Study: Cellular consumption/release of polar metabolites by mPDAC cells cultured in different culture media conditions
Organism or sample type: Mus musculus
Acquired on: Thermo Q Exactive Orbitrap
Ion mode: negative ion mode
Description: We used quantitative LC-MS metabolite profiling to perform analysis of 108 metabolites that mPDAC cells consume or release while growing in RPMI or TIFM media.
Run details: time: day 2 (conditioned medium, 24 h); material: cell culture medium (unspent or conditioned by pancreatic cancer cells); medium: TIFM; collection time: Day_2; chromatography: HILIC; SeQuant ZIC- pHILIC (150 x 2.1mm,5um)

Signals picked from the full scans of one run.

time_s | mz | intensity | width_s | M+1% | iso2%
155 | 145.050 | 4.2e4 | 12 | - | -
155 | 94.994 | 2.2e4 | 14 | - | -
155 | 138.057 | 2.1e4 | 11 | - | -
156 | 191.021 | 2.0e5 | 22 | - | -
156 | 117.930 | 1.2e5 | 45 | - | -
156 | 123.990 | 7.7e4 | 24 | - | -
156 | 86.000 | 5.1e4 | 11 | - | -
156 | 239.999 | 3.1e4 | 14 | - | -
156 | 140.920 | 3.1e4 | 42 | - | -
156 | 233.069 | 3.0e4 | 12 | - | -
156 | 174.948 | 2.4e4 | 10 | - | -
156 | 146.026 | 2.0e4 | 20 | - | -
157 | 118.928 | 3.3e4 | 46 | - | -
157 | 423.961 | 2.9e4 | 8 | - | -
158 | 213.966 | 8.0e4 | 14 | - | -
158 | 135.046 | 4.9e4 | 12 | - | -
158 | 115.922 | 2.4e4 | 54 | - | -
159 | 170.998 | 2.3e5 | 74 | - | -
159 | 210.933 | 6.2e4 | 29 | - | -
159 | 102.057 | 4.7e4 | 42 | - | -
159 | 199.009 | 3.9e4 | 19 | - | -
159 | 112.987 | 3.9e4 | 13 | - | -
159 | 161.047 | 3.7e4 | 36 | - | -
159 | 130.052 | 2.0e4 | 23 | - | -
161 | 208.936 | 1.4e5 | 35 | - | -
161 | 154.949 | 7.9e4 | 40 | - | -
161 | 114.935 | 4.9e4 | 52 | - | -
161 | 203.004 | 4.4e4 | 13 | - | -
161 | 407.035 | 4.0e4 | 14 | - | -
161 | 136.045 | 2.9e4 | 32 | - | -
161 | 337.901 | 2.7e4 | 65 | - | -
161 | 132.031 | 2.7e4 | 30 | - | -
161 | 242.105 | 2.1e4 | 25 | - | -
161 | 170.084 | 2.0e4 | 36 | - | -
161 | 201.079 | 2.0e4 | 31 | - | -
162 | 173.959 | 9.9e4 | 40 | - | -
162 | 196.905 | 9.4e4 | 46 | - | -
162 | 116.908 | 7.4e4 | 15 | - | -
162 | 160.898 | 5.8e4 | 12 | - | -
162 | 310.905 | 3.9e4 | 30 | - | -
162 | 120.902 | 3.5e4 | 12 | - | -
162 | 187.063 | 2.5e4 | 13 | - | -
163 | 118.905 | 7.8e4 | 15 | - | -
163 | 179.013 | 6.7e4 | 15 | - | -
163 | 162.895 | 5.2e4 | 15 | - | -
163 | 146.989 | 3.1e4 | 13 | - | -
163 | 167.059 | 2.1e4 | 28 | - | -
163 | 176.897 | 2.0e4 | 42 | - | -
163 | 222.899 | 2.0e4 | 11 | - | -
164 | 174.956 | 7.5e4 | 36 | - | -
164 | 335.905 | 3.2e4 | 42 | - | -
164 | 224.896 | 2.2e4 | 17 | - | -
164 | 164.037 | 2.1e4 | 41 | - | -
164 | 164.892 | 2.1e4 | 10 | - | -
165 | 171.014 | 4.8e4 | 13 | - | -
165 | 423.939 | 3.8e4 | 12 | - | -
165 | 113.025 | 2.9e4 | 17 | - | -
165 | 143.036 | 2.1e4 | 52 | - | -
165 | 81.046 | 2.1e4 | 37 | - | -
167 | 147.013 | 3.6e4 | 12 | - | -
167 | 351.863 | 2.0e4 | 37 | - | -
168 | 232.927 | 1.4e5 | 31 | - | -
168 | 91.023 | 5.5e4 | 17 | - | -
168 | 164.048 | 5.0e4 | 12 | - | -
168 | 227.131 | 3.5e4 | 32 | - | -
168 | 242.009 | 2.4e4 | 15 | - | -
168 | 370.872 | 2.3e4 | 17 | - | -
169 | 94.978 | 3.3e4 | 29 | - | -
170 | 235.956 | 1.6e5 | 36 | - | -
170 | 313.934 | 2.4e4 | 28 | - | -
171 | 350.864 | 6.9e4 | 35 | - | -
171 | 194.942 | 2.6e4 | 33 | - | -
171 | 338.898 | 2.4e4 | 40 | - | -
173 | 637.953 | 2.6e4 | 21 | - | -
173 | 138.021 | 2.3e4 | 25 | - | -
174 | 139.065 | 6.1e4 | 16 | - | -
174 | 233.926 | 2.2e4 | 35 | - | -
174 | 101.062 | 2.1e4 | 16 | - | -
174 | 286.914 | 2.0e4 | 31 | - | -
176 | 414.879 | 3.0e4 | 41 | 27 | -
176 | 307.122 | 2.8e4 | 15 | - | -
178 | 273.885 | 1.1e5 | 45 | - | -
178 | 254.884 | 6.2e4 | 40 | - | -
178 | 159.068 | 2.2e4 | 35 | - | -
179 | 138.989 | 7.3e4 | 224 | - | -
179 | 134.974 | 2.6e4 | 54 | - | -
180 | 75.009 | 1.1e5 | 4 | - | -
180 | 178.052 | 4.4e4 | 13 | - | -
181 | 252.886 | 6.0e4 | 40 | - | -
181 | 274.883 | 4.8e4 | 40 | - | -
181 | 185.966 | 2.6e4 | 161 | - | -
181 | 499.153 | 2.1e4 | 50 | - | -
182 | 76.971 | 1.3e5 | 28 | - | -
182 | 206.952 | 2.3e4 | 41 | - | -
185 | 77.015 | 5.6e4 | 93 | - | -
186 | 115.005 | 3.5e4 | 43 | - | -
186 | 194.057 | 3.2e4 | 8 | - | -
187 | 159.486 | 3.4e4 | 30 | - | -
187 | 242.963 | 2.6e4 | 35 | - | -
188 | 275.937 | 2.4e4 | 13 | - | -
190 | 334.957 | 2.3e4 | 7 | - | -
190 | 75.000 | 2.1e4 | 8 | - | -
191 | 197.105 | 1.2e5 | 12 | - | -
192 | 75.003 | 6.9e4 | 5 | - | -
192 | 75.015 | 4.2e4 | 13 | - | -
192 | 423.927 | 3.3e4 | 7 | - | -
193 | 480.868 | 2.0e4 | 16 | - | -
194 | 188.988 | 7.1e4 | 16 | - | -
194 | 164.985 | 4.4e4 | 29 | - | -
196 | 98.950 | 4.7e4 | 13 | - | -
196 | 91.031 | 3.8e4 | 28 | - | -
197 | 637.938 | 2.9e4 | 29 | - | -
197 | 93.010 | 2.1e4 | 16 | - | -
198 | 440.876 | 2.4e4 | 19 | - | -
199 | 75.013 | 3.4e4 | 15 | - | -
199 | 166.019 | 2.2e4 | 17 | - | -
202 | 165.042 | 2.1e4 | 13 | - | -
203 | 124.008 | 1.4e5 | 19 | - | -
203 | 152.004 | 6.0e4 | 13 | - | -
203 | 127.012 | 4.1e4 | 12 | - | -
204 | 141.925 | 4.4e4 | 79 | - | -
205 | 143.109 | 1.1e5 | 18 | - | -
205 | 75.015 | 5.1e4 | 8 | - | -
205 | 75.003 | 4.7e4 | 12 | - | -
205 | 91.023 | 4.2e4 | 16 | - | -
205 | 133.925 | 3.6e4 | 24 | - | -
205 | 260.131 | 2.5e4 | 16 | - | -
205 | 109.997 | 2.4e4 | 16 | - | -
205 | 211.099 | 2.1e4 | 29 | - | -
207 | 132.924 | 2.4e5 | 84 | - | -
207 | 163.114 | 1.4e5 | 27 | 12 | -
207 | 149.062 | 4.4e4 | 8 | - | -
207 | 159.486 | 3.7e4 | 34 | - | -
207 | 637.947 | 2.8e4 | 13 | - | -
207 | 171.104 | 2.5e4 | 17 | - | -
207 | 171.014 | 2.2e4 | 8 | - | -
208 | 108.997 | 2.2e5 | 21 | - | -
208 | 115.077 | 1.2e5 | 7 | - | -
208 | 154.089 | 1.0e5 | 12 | - | -
208 | 336.330 | 3.3e4 | 26 | - | -
208 | 248.082 | 2.5e4 | 24 | - | -
208 | 235.123 | 2.1e4 | 11 | - | -
208 | 340.995 | 2.0e4 | 24 | - | -
209 | 285.128 | 3.3e4 | 7 | - | -
209 | 116.935 | 3.2e4 | 8 | - | -
210 | 135.046 | 1.8e5 | 5 | - | -
210 | 164.048 | 1.2e5 | 6 | - | -
210 | 147.013 | 1.1e5 | 6 | - | -
210 | 131.072 | 8.6e4 | 6 | - | -
210 | 171.068 | 6.1e4 | 8 | - | -
210 | 99.010 | 5.6e4 | 5 | - | -
210 | 315.184 | 4.7e4 | 6 | - | -
210 | 372.160 | 4.5e4 | 6 | - | -
210 | 157.088 | 3.8e4 | 7 | - | -
210 | 187.063 | 3.4e4 | 8 | - | -
210 | 185.084 | 3.4e4 | 6 | - | -
210 | 226.020 | 3.1e4 | 10 | - | -
210 | 407.035 | 2.9e4 | 10 | - | -
210 | 206.051 | 2.7e4 | 7 | - | -
210 | 101.036 | 2.7e4 | 6 | - | -
210 | 217.110 | 2.6e4 | 7 | - | -
210 | 202.110 | 2.3e4 | 5 | - | -
210 | 175.099 | 2.0e4 | 6 | - | -
211 | 307.122 | 1.2e5 | 7 | - | -
211 | 101.062 | 8.5e4 | 6 | - | -
211 | 192.068 | 6.8e4 | 7 | - | -
211 | 261.136 | 5.7e4 | 6 | - | -
211 | 158.083 | 5.6e4 | 6 | - | -
211 | 233.069 | 4.6e4 | 6 | - | -
211 | 133.088 | 4.0e4 | 7 | - | -
211 | 143.073 | 3.6e4 | 11 | - | -
211 | 165.052 | 3.2e4 | 5 | - | -
211 | 123.057 | 3.1e4 | 6 | - | -
211 | 128.018 | 3.0e4 | 5 | - | -
211 | 220.067 | 2.9e4 | 5 | - | -
211 | 103.041 | 2.8e4 | 10 | - | -
211 | 423.940 | 2.8e4 | 8 | - | -
211 | 113.037 | 2.7e4 | 7 | - | -
211 | 405.162 | 2.6e4 | 6 | - | -
211 | 479.218 | 2.4e4 | 6 | - | -
211 | 137.968 | 2.1e4 | 11 | - | -
213 | 162.904 | 7.7e4 | 6 | - | -
213 | 304.081 | 6.6e4 | 6 | - | -
213 | 164.901 | 4.7e4 | 7 | - | -
213 | 157.052 | 3.9e4 | 10 | - | -
213 | 190.056 | 3.7e4 | 7 | - | -
213 | 209.047 | 3.5e4 | 6 | - | -
213 | 285.075 | 3.5e4 | 6 | - | -
213 | 180.070 | 3.3e4 | 8 | - | -
213 | 321.012 | 3.0e4 | 7 | - | -
213 | 125.902 | 2.8e4 | 17 | - | -
213 | 178.967 | 2.8e4 | 13 | - | -
214 | 142.959 | 6.0e4 | 7 | - | -
214 | 323.010 | 3.5e4 | 7 | - | -
214 | 277.062 | 3.4e4 | 7 | - | -
214 | 293.109 | 2.7e4 | 17 | - | -
214 | 144.047 | 2.1e4 | 11 | - | -
214 | 753.666 | 2.0e4 | 16 | - | -
215 | 159.489 | 3.0e4 | 7 | - | -
215 | 156.998 | 2.2e4 | 5 | - | -
216 | 188.037 | 1.3e5 | 8 | - | -
216 | 116.935 | 4.1e4 | 5 | - | -
216 | 150.067 | 3.5e4 | 10 | - | -
216 | 247.121 | 3.0e4 | 7 | - | -
216 | 149.029 | 2.6e4 | 7 | - | -
216 | 154.944 | 2.0e4 | 13 | - | -
217 | 127.898 | 9.8e4 | 20 | - | -
217 | 114.937 | 9.5e4 | 19 | - | -
217 | 198.867 | 3.0e4 | 12 | - | -
217 | 368.024 | 2.5e4 | 8 | - | -
218 | 196.868 | 1.4e5 | 10 | - | -
218 | 107.935 | 1.3e5 | 18 | - | -
218 | 214.835 | 9.0e4 | 12 | - | -
218 | 212.837 | 8.1e4 | 11 | - | -
218 | 203.836 | 6.5e4 | 14 | - | -
218 | 169.851 | 5.6e4 | 14 | - | -
218 | 132.930 | 3.7e4 | 14 | - | -
218 | 134.866 | 3.1e4 | 20 | - | -
218 | 207.832 | 2.3e4 | 12 | - | -
218 | 338.898 | 2.2e4 | 11 | - | -
220 | 143.917 | 2.0e5 | 24 | - | -
220 | 194.870 | 1.5e5 | 11 | - | -
220 | 125.901 | 1.1e5 | 18 | - | -
220 | 195.062 | 8.7e4 | 11 | - | -
220 | 117.057 | 7.0e4 | 11 | - | -
220 | 205.834 | 6.6e4 | 12 | - | -
220 | 130.932 | 5.7e4 | 22 | - | -
220 | 116.935 | 4.4e4 | 7 | - | -
220 | 216.832 | 4.4e4 | 11 | - | -
220 | 167.853 | 4.1e4 | 19 | - | -
220 | 144.917 | 3.0e4 | 14 | - | -
220 | 114.903 | 2.4e4 | 18 | - | -
220 | 268.052 | 2.0e4 | 8 | - | -
221 | 187.907 | 3.2e4 | 23 | - | -
221 | 207.109 | 2.9e4 | 10 | - | -
222 | 132.869 | 4.1e4 | 22 | - | -
222 | 173.047 | 3.4e4 | 14 | - | -
222 | 189.042 | 2.2e4 | 12 | - | -
223 | 242.015 | 1.0e5 | 11 | - | -
223 | 104.004 | 2.5e4 | 7 | - | -
225 | 229.041 | 4.1e4 | 8 | - | -
225 | 141.925 | 3.1e4 | 19 | - | -
225 | 294.906 | 2.0e4 | 31 | - | -
226 | 186.115 | 2.3e4 | 11 | - | -
227 | 124.992 | 2.6e5 | 5 | - | -
227 | 206.050 | 4.4e4 | 11 | - | -
227 | 485.137 | 2.8e4 | 39 | - | -
227 | 553.710 | 2.3e4 | 7 | - | -
228 | 637.949 | 3.0e4 | 18 | - | -
229 | 176.040 | 1.3e5 | 13 | - | -
229 | 101.025 | 4.7e4 | 16 | - | -
231 | 298.959 | 1.3e5 | 11 | - | -
231 | 159.489 | 3.4e4 | 19 | - | -
231 | 194.015 | 2.6e4 | 17 | - | -
231 | 299.959 | 2.1e4 | 11 | - | -
231 | 334.959 | 2.0e4 | 8 | - | -
232 | 114.021 | 4.4e4 | 13 | - | -
232 | 126.988 | 2.9e4 | 10 | - | -
232 | 423.931 | 2.7e4 | 16 | - | -
232 | 376.937 | 2.1e4 | 11 | - | -
233 | 115.005 | 3.1e4 | 48 | - | -
234 | 327.949 | 2.2e4 | 7 | - | -
235 | 153.983 | 2.2e5 | 12 | - | -
235 | 125.901 | 4.2e4 | 16 | - | -
235 | 141.925 | 4.1e4 | 5 | - | -
235 | 169.001 | 2.5e4 | 13 | - | -
235 | 229.031 | 2.3e4 | 12 | - | -
235 | 189.070 | 2.2e4 | 15 | - | -
235 | 347.991 | 2.0e4 | 21 | - | -
237 | 96.978 | 1.2e5 | 23 | - | -
237 | 357.035 | 6.1e4 | 12 | - | -
237 | 174.024 | 5.8e4 | 17 | - | -
237 | 139.078 | 4.8e4 | 11 | - | -
237 | 379.146 | 4.0e4 | 13 | - | -
237 | 75.012 | 3.7e4 | 28 | - | -
237 | 310.905 | 3.6e4 | 40 | - | -
237 | 340.996 | 2.0e4 | 11 | - | -
239 | 423.959 | 2.4e4 | 6 | - | -
240 | 159.068 | 7.7e4 | 23 | - | -
240 | 220.938 | 3.8e4 | 146 | - | -
240 | 205.093 | 2.6e4 | 18 | - | -
242 | 191.058 | 6.4e4 | 15 | - | -
242 | 138.068 | 3.0e4 | 11 | - | -
242 | 162.962 | 2.8e4 | 43 | - | -
242 | 153.043 | 2.0e4 | 10 | - | -
243 | 277.966 | 4.0e4 | 39 | - | -
244 | 267.093 | 2.6e5 | 15 | 13 | 6
244 | 227.069 | 4.8e4 | 13 | - | -
244 | 192.090 | 4.4e4 | 10 | - | -
244 | 637.931 | 2.6e4 | 16 | - | -
245 | 147.067 | 1.0e5 | 15 | - | -
245 | 87.046 | 5.7e4 | 17 | - | -
245 | 320.898 | 4.2e4 | 106 | - | -
245 | 159.485 | 3.4e4 | 15 | - | -
245 | 193.102 | 2.7e4 | 26 | - | -
246 | 122.969 | 6.9e4 | 119 | - | -
246 | 168.068 | 2.7e4 | 13 | - | -
246 | 423.926 | 2.6e4 | 4 | - | -
248 | 159.480 | 2.3e4 | 7 | - | -
249 | 115.005 | 2.8e4 | 27 | - | -
249 | 133.043 | 2.4e4 | 13 | - | -
249 | 334.959 | 2.1e4 | 9 | - | -
249 | 753.652 | 2.0e4 | 23 | - | -
250 | 138.057 | 3.1e4 | 9 | - | -
250 | 145.052 | 2.7e4 | 21 | - | -
250 | 234.046 | 2.3e4 | 10 | - | -
251 | 76.971 | 1.3e5 | 71 | - | -
252 | 133.993 | 1.7e5 | 15 | - | -
252 | 380.909 | 3.0e4 | 56 | - | -
252 | 206.952 | 2.2e4 | 32 | - | -
252 | 188.418 | 2.1e4 | 15 | - | -
254 | 163.091 | 3.4e4 | 13 | - | -
254 | 358.883 | 3.2e4 | 74 | - | -
254 | 119.977 | 3.1e4 | 15 | - | -
254 | 227.999 | 2.2e4 | 15 | - | -
254 | 662.393 | 2.1e4 | 55 | - | -
255 | 228.934 | 4.2e4 | 117 | - | -
255 | 423.933 | 3.2e4 | 13 | - | -
256 | 131.495 | 2.7e4 | 8 | - | -
256 | 420.858 | 2.3e4 | 53 | - | -
257 | 188.941 | 7.6e4 | 177 | - | -
257 | 175.008 | 3.0e4 | 10 | - | -
259 | 76.971 | 1.2e5 | 13 | - | -
259 | 194.047 | 8.6e4 | 12 | - | -
259 | 114.057 | 2.7e4 | 12 | - | -
260 | 357.104 | 4.6e4 | 13 | - | -
260 | 80.917 | 3.8e4 | 38 | - | -
260 | 159.492 | 3.5e4 | 7 | - | -
260 | 137.942 | 2.6e4 | 52 | - | -
260 | 133.003 | 2.5e4 | 12 | - | -
260 | 436.861 | 2.1e4 | 68 | - | -
260 | 523.373 | 2.1e4 | 22 | - | -
261 | 865.170 | 2.1e4 | 33 | - | -
261 | 178.967 | 2.1e4 | 19 | - | -
261 | 137.988 | 2.0e4 | 28 | - | -
262 | 112.018 | 1.2e5 | 11 | - | -
262 | 151.014 | 1.1e5 | 13 | - | -
262 | 284.987 | 5.5e4 | 15 | - | -
262 | 172.996 | 4.3e4 | 12 | - | -
262 | 207.089 | 4.1e4 | 12 | - | -
262 | 126.954 | 3.5e4 | 6 | - | -
262 | 637.941 | 3.0e4 | 21 | - | -
262 | 195.004 | 2.6e4 | 13 | - | -
262 | 104.004 | 2.1e4 | 32 | - | -
263 | 111.024 | 1.4e5 | 10 | - | -
263 | 117.930 | 9.6e4 | 61 | - | -
263 | 111.009 | 5.5e4 | 11 | - | -
263 | 111.033 | 4.2e4 | 7 | - | -
263 | 115.034 | 4.1e4 | 12 | - | -
263 | 159.488 | 3.5e4 | 13 | - | -
263 | 125.901 | 3.3e4 | 27 | - | -
265 | 212.004 | 9.0e4 | 11 | - | -
266 | 141.925 | 4.0e4 | 69 | - | -
266 | 136.044 | 2.2e4 | 22 | - | -
267 | 378.035 | 3.3e4 | 13 | - | -
267 | 167.067 | 2.5e4 | 11 | - | -
267 | 379.912 | 2.1e4 | 70 | - | -
267 | 188.417 | 2.1e4 | 16 | - | -
267 | 81.142 | 2.0e4 | 5 | - | -
268 | 423.938 | 4.2e4 | 8 | - | -
268 | 90.028 | 3.6e4 | 8 | - | -
268 | 136.992 | 3.6e4 | 13 | - | -
269 | 281.111 | 6.4e4 | 17 | - | -
269 | 351.863 | 2.5e4 | 38 | - | -
269 | 166.019 | 2.4e4 | 19 | - | -
269 | 553.714 | 2.1e4 | 7 | - | -
271 | 144.050 | 2.0e5 | 17 | - | -
273 | 335.014 | 6.9e4 | 13 | - | -
274 | 181.102 | 1.5e5 | 16 | - | -
274 | 166.959 | 6.5e4 | 181 | - | -
274 | 194.942 | 2.0e4 | 83 | - | -
275 | 366.002 | 6.3e4 | 16 | - | -
275 | 144.031 | 3.9e4 | 28 | - | -
275 | 188.037 | 2.0e4 | 11 | - | -
277 | 188.067 | 3.8e4 | 24 | - | -
277 | 270.891 | 3.7e4 | 34 | - | -
278 | 135.946 | 6.5e4 | 79 | - | -
278 | 415.982 | 4.1e4 | 11 | - | -
278 | 179.037 | 2.8e4 | 23 | - | -
278 | 423.970 | 2.4e4 | 7 | - | -
278 | 332.862 | 2.0e4 | 27 | - | -
279 | 273.885 | 1.2e5 | 96 | - | -
279 | 77.015 | 5.6e4 | 10 | - | -
279 | 133.054 | 3.8e4 | 10 | - | -
279 | 115.005 | 3.2e4 | 28 | - | -
279 | 499.153 | 2.7e4 | 30 | - | -
279 | 137.942 | 2.6e4 | 33 | - | -
279 | 104.004 | 2.3e4 | 10 | - | -
279 | 186.042 | 2.3e4 | 12 | - | -
280 | 398.876 | 3.3e4 | 19 | - | -
282 | 310.905 | 3.6e4 | 36 | - | -
282 | 337.901 | 2.7e4 | 50 | - | -
283 | 335.905 | 3.6e4 | 47 | - | -
284 | 254.884 | 7.9e4 | 42 | - | -
284 | 411.093 | 7.6e4 | 101 | - | -
284 | 160.951 | 2.4e4 | 70 | - | -
285 | 277.966 | 5.0e4 | 51 | - | -
285 | 414.879 | 3.5e4 | 63 | - | -
286 | 159.488 | 3.3e4 | 5 | - | -
288 | 350.864 | 8.3e4 | 88 | - | -
